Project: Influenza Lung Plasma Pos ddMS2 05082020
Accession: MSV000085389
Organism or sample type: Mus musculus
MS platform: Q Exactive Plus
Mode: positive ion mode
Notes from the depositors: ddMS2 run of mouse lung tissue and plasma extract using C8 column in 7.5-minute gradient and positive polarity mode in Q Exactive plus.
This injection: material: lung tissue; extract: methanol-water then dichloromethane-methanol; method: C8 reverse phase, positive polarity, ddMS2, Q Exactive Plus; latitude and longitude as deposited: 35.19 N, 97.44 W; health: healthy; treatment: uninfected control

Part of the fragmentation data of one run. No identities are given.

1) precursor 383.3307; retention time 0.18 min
55.0551[9]; 57.0707[11]; 67.0551[13]; 69.0707[13]; 71.0864[8]; 79.0550[9]; 81.0707[45]; 83.0862[11]; 91.0548[7]; 93.0705[14]; 95.0863[29]; 97.1019[7]; 105.0705[13]; 107.0863[11]; 109.1018[15]; 119.0859[10]; 121.1017[8]; 123.1172[7]; 131.0855[7]; 133.1013[10]; 135.1176[10]; 145.1019[8]; 147.1172[13]; 149.1326[7]; 157.1016[8]; 161.1331[8]; 365.3203[12]; 383.3301[100]

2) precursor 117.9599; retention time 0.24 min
58.0660[94]; 59.0738[100]; 72.0815[5]

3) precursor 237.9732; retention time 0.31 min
62.9825[4]; 67.0552[3]; 102.0919[5]; 103.0952[4]; 120.0035[5]; 120.1024[31]; 121.1059[27]; 125.0157[44]; 152.0265[5]; 163.0316[7]; 169.9863[100]; 176.9930[9]; 179.0627[14]; 180.0034[4]; 195.0035[64]; 199.9911[13]; 207.0578[12]; 220.0892[16]

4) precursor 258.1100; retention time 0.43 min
60.0817[8]; 86.0971[19]; 104.1077[100]; 125.0003[23]; 140.0685[6]; 141.0722[5]; 184.0738[11]; 258.1135[29]

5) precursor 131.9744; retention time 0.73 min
69.0707[4]; 86.0972[100]; 90.0557[4]; 90.9039[30]; 99.0040[12]; 122.0198[24]

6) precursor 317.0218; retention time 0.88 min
72.9380[10]; 84.9606[6]; 90.9484[4]; 95.0861[3]; 107.0498[100]; 121.0287[5]; 135.0445[10]; 154.9416[4]; 162.9853[6]; 193.9672[4]; 194.9753[17]; 196.9542[3]; 208.9898[30]; 211.9772[6]; 224.0024[4]; 229.9880[10]; 232.0061[35]; 248.8985[4]; 257.0922[4]; 265.7394[3]; 281.8622[8]; 293.8994[4]; 294.0067[3]

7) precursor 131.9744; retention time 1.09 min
69.0708[5]; 78.9978[3]; 86.0972[100]; 90.9039[30]; 97.0083[6]; 99.0039[29]; 108.9142[5]; 122.0198[56]

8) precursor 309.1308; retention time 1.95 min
75.0945[4]; 81.0707[5]; 84.0815[6]; 84.9608[4]; 95.0862[4]; 301.6973[5]; 309.1310[100]

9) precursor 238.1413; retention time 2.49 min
67.0550[8]; 125.0157[100]; 151.0312[5]; 152.0268[9]; 154.0781[4]; 163.0313[17]; 165.0110[5]; 179.0627[32]; 189.0473[6]; 207.0578[28]; 220.0899[34]; 238.1411[63]

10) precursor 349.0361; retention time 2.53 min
67.0552[5]; 79.0551[4]; 81.0706[4]; 87.0440[3]; 89.0610[4]; 91.0552[7]; 93.0707[4]; 137.0464[7]; 272.9798[3]; 349.0377[100]

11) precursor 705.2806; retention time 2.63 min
121.0289[13]; 132.0449[6]; 133.0528[3]; 146.0604[3]; 173.0714[8]; 200.0824[25]; 214.0979[12]; 278.1292[100]; 308.1397[20]; 428.1613[15]

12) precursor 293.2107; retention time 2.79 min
55.0552[21]; 57.0708[29]; 67.0551[42]; 69.0706[22]; 71.0864[18]; 79.0550[40]; 81.0706[43]; 91.0548[35]; 93.0706[41]; 95.0498[44]; 95.0861[34]; 101.0426[24]; 105.0704[29]; 107.0498[26]; 107.0863[33]; 109.1020[17]; 119.0863[24]; 121.1016[19]; 131.0861[16]; 133.1015[19]; 145.1019[16]; 149.0966[17]; 151.1120[20]; 163.1123[23]; 177.1281[23]; 244.1835[16]; 275.2011[84]; 293.2107[100]

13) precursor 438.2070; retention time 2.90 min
397.1817[100]; 415.1932[3]; 438.2069[17]

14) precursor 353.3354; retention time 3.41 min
57.0707[4]; 85.0291[100]; 95.0863[3]; 184.0738[7]; 285.2065[4]; 353.3365[57]

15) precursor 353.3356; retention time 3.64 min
57.0707[4]; 85.0291[100]; 184.0740[5]; 285.2069[5]; 312.3260[6]; 353.3352[59]

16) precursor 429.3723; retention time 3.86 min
55.0552[4]; 57.0709[21]; 67.0551[5]; 69.0707[4]; 71.0865[12]; 81.0707[8]; 85.1020[5]; 95.0862[8]; 107.0861[6]; 109.1018[6]; 121.1020[6]; 135.0811[7]; 137.0965[7]; 139.0764[3]; 149.0966[13]; 163.1124[19]; 165.0915[100]; 175.1124[7]; 177.0916[12]; 177.1284[3]; 184.0734[4]; 191.1073[12]; 205.1226[9]; 219.1391[4]; 401.3434[3]; 420.7902[3]; 429.3723[74]

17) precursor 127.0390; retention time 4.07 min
55.0188[8]; 57.0345[3]; 59.0614[7]; 69.0345[4]; 71.0501[9]; 81.0457[7]; 81.0708[4]; 82.0662[4]; 83.0614[5]; 84.0817[4]; 85.0650[3]; 85.0767[7]; 85.8983[3]; 97.0764[5]; 99.0558[3]; 127.0396[100]

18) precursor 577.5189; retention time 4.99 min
54.9451[3]; 55.0552[18]; 57.0708[34]; 67.0551[30]; 69.0707[23]; 71.0863[23]; 79.0549[9]; 81.0706[28]; 82.0659[7]; 83.0863[23]; 85.1019[9]; 93.0706[5]; 95.0862[29]; 97.1019[13]; 99.1113[3]; 107.0861[6]; 109.1014[18]; 121.1022[7]; 135.1175[8]; 239.2377[4]; 247.2445[3]; 264.2685[26]; 265.2732[28]; 282.2792[5]; 393.8527[3]; 536.0175[3]; 537.1017[4]; 577.5185[100]

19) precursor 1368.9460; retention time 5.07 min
251.0475[6]; 327.0784[49]; 383.1413[22]; 439.2043[42]; 495.2669[77]; 551.3297[11]; 607.3925[25]; 663.4547[100]

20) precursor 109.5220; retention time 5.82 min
74.9985[4]; 77.9995[14]; 86.0070[4]; 87.0048[100]; 96.0100[12]; 98.0143[11]

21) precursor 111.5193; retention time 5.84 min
57.9357[3]; 78.9996[5]; 88.0050[100]; 89.0027[59]; 97.0103[68]; 98.0079[30]; 100.0141[5]; 106.0155[4]

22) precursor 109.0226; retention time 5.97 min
67.0551[8]; 70.9425[4]; 71.9409[4]; 74.9984[10]; 77.0018[14]; 81.0707[4]; 86.0071[100]; 89.0088[5]; 95.0124[10]; 98.0141[24]; 109.0230[11]

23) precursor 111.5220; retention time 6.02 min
56.9656[4]; 78.9995[5]; 88.0049[100]; 89.0026[55]; 97.0102[53]; 98.0079[33]; 100.0142[4]; 106.0153[4]

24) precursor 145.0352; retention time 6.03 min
62.9299[35]; 71.0500[4]; 99.0447[14]; 103.9561[12]; 121.9667[100]; 122.0198[22]; 127.0395[3]; 145.0359[4]

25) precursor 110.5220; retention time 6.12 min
72.9378[5]; 77.9995[14]; 87.0047[100]; 88.0049[19]; 90.9483[3]; 96.0099[9]; 97.0102[9]; 99.0141[3]

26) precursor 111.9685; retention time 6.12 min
70.9426[6]; 79.9972[4]; 88.0048[7]; 89.0026[100]; 97.0102[4]; 98.0079[53]; 107.0133[3]

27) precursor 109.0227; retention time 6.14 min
70.9425[3]; 77.0018[14]; 86.0071[100]; 95.0123[10]; 98.0141[4]; 109.0229[4]

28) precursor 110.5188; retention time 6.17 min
72.9378[6]; 77.9995[14]; 87.0047[100]; 88.0049[15]; 96.0100[12]; 97.0102[9]; 99.0141[4]

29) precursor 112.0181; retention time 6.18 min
70.9427[8]; 79.9972[4]; 88.0049[6]; 89.0026[100]; 97.0102[4]; 98.0079[56]

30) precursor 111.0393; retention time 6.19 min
56.9656[5]; 78.9995[4]; 87.0048[15]; 88.0049[100]; 97.0102[52]; 99.0139[4]
